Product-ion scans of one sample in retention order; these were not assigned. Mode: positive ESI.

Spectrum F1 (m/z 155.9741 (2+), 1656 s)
70.9579	29
72.9371	7
88.9684	12
90.9476	6
111.9844	35
129.9950	9
132.9582	86
150.9688	100
155.9742	9
173.9848	7

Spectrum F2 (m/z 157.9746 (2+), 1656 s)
57.9351	7
75.9453	4
93.9559	7
98.9753	9
116.9719	100
131.9954	9
134.9586	10
152.9692	39
170.9797	6
175.9852	5

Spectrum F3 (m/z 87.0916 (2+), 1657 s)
59.0494	6
59.0607	5
70.0652	57
87.0917	100

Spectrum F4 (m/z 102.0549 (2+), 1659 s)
56.0498	100
57.0702	7
58.0735	10
60.0446	14
60.0810	12
74.0600	5
84.0444	28
102.0550	21

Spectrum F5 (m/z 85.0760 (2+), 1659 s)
53.0025	3
57.0338	3
57.0701	12
58.0654	19
60.3772	2
60.8829	2
63.1019	2
65.0388	2
65.0721	2
67.0544	35
68.0496	36
70.7915	2
76.5117	2
78.0789	2
79.5990	2
85.0760	100
86.6252	2
94.1694	2
104.3521	2

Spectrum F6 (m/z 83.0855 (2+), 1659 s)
55.0546	100
56.0498	7
83.0855	8

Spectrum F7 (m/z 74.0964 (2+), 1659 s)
56.0498	20
57.0338	32
74.0964	100

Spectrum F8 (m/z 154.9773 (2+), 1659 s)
55.0546	6
67.0543	31
69.9610	11
81.0699	9
95.0855	7
109.0648	9
109.1012	20
131.9614	84
149.9720	100
167.9825	6

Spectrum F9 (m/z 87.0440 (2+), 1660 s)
59.0494	14
59.0607	8
70.0652	100
87.0441	75

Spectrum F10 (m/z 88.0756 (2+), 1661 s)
60.0446	3
70.0652	24
71.0492	1
71.0685	1
72.9981	3
88.0757	100

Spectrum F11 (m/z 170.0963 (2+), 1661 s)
70.0651	1
92.0495	9
93.0573	7
111.0917	7
170.0965	100

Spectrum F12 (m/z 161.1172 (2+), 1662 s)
55.0545	4
57.0701	5
64.9807	4
72.0808	6
87.0441	100
93.0698	5
96.9951	6
99.1810	4
101.8317	5
104.0386	4
105.0698	32
118.9674	25
119.0190	53
119.0855	28
119.9674	40
119.9709	18
133.0648	72
133.1012	25
137.0295	17
143.0853	5
154.9646	18
155.9676	6

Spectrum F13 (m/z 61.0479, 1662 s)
61.0417	18
61.0480	100

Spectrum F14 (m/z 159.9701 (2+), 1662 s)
59.9305	7
77.9408	4
95.9513	7
118.9674	100
133.9909	8
136.9542	9
154.9646	38
172.9753	6
177.9809	4

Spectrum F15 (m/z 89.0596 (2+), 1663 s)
50.9010	3
57.8816	2
58.0290	12
59.6342	2
60.0502	3
60.2947	2
60.8237	2
62.9557	2
68.0669	3
72.0445	12
72.0808	3
72.2257	2
74.9863	3
89.0597	100

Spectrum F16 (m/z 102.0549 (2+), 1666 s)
56.0498	100
57.0702	9
58.0735	10
60.0446	15
60.0810	15
74.0601	6
84.0444	31
102.0550	24

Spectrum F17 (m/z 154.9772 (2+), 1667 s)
55.0546	6
67.0544	30
69.9610	12
81.0699	9
95.0855	6
109.0648	9
109.1012	16
113.9507	4
131.9614	96
149.9720	100
154.9774	5
167.9823	6

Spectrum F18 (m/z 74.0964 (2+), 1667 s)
56.0498	23
57.0338	35
74.0964	100

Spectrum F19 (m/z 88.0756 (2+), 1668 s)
56.0498	1
60.0446	3
70.0652	24
71.0685	1
72.9981	3
88.0757	100

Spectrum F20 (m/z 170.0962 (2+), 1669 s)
70.0651	1
92.0494	8
93.0573	7
111.0917	7
170.0964	100

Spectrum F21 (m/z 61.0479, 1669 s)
61.0417	18
61.0480	100

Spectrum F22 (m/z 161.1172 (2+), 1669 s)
57.0701	19
59.0606	5
81.0700	5
87.0440	100
91.0540	6
105.0699	29
117.0698	6
118.9673	22
119.0191	48
119.0856	32
119.9672	43
119.9709	26
133.0648	77
133.1012	19
133.7384	4
137.0298	11
144.0065	5
146.0727	5
146.5210	4
154.9647	7
155.9647	8
155.9679	6

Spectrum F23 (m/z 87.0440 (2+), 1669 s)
59.0494	12
59.0606	11
70.0652	100
87.0441	74

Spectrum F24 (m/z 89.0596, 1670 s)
58.0290	7
61.0882	2
71.0686	4
72.0444	8
87.0713	3
89.0596	100

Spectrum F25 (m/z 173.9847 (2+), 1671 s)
70.9579	17
72.9370	6
88.9684	6
90.9477	11
111.9844	44
129.9950	22
131.9743	81
132.9583	88
149.9612	5
149.9849	41
150.9689	100
155.9742	43
173.9848	39
191.9955	7

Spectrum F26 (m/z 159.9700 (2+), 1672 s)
59.9305	7
77.9408	4
95.9513	7
118.9674	100
133.9908	9
136.9541	9
154.9646	38
172.9753	4
177.9806	5

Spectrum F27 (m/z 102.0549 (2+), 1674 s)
56.0498	100
57.0702	8
58.0735	9
60.0446	16
60.0810	13
74.0600	7
84.0444	30
102.0549	22

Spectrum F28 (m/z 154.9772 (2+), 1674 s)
55.0546	5
67.0543	30
69.9610	10
81.0699	8
83.0855	4
95.0855	7
109.0648	8
109.1012	20
131.9613	81
137.0962	5
149.9719	100
167.9825	6

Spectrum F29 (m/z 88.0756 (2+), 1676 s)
56.0497	1
60.0446	4
70.0652	24
71.0685	1
72.9981	3
88.0757	100

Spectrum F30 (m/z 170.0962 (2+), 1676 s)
68.0496	1
70.0651	1
91.6232	1
92.0494	8
93.0573	8
111.0917	7
170.0964	100

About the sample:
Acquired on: Thermo Exactive Plus Orbitrap
Run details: run type: blank; method: HILIC, positive mode
Study: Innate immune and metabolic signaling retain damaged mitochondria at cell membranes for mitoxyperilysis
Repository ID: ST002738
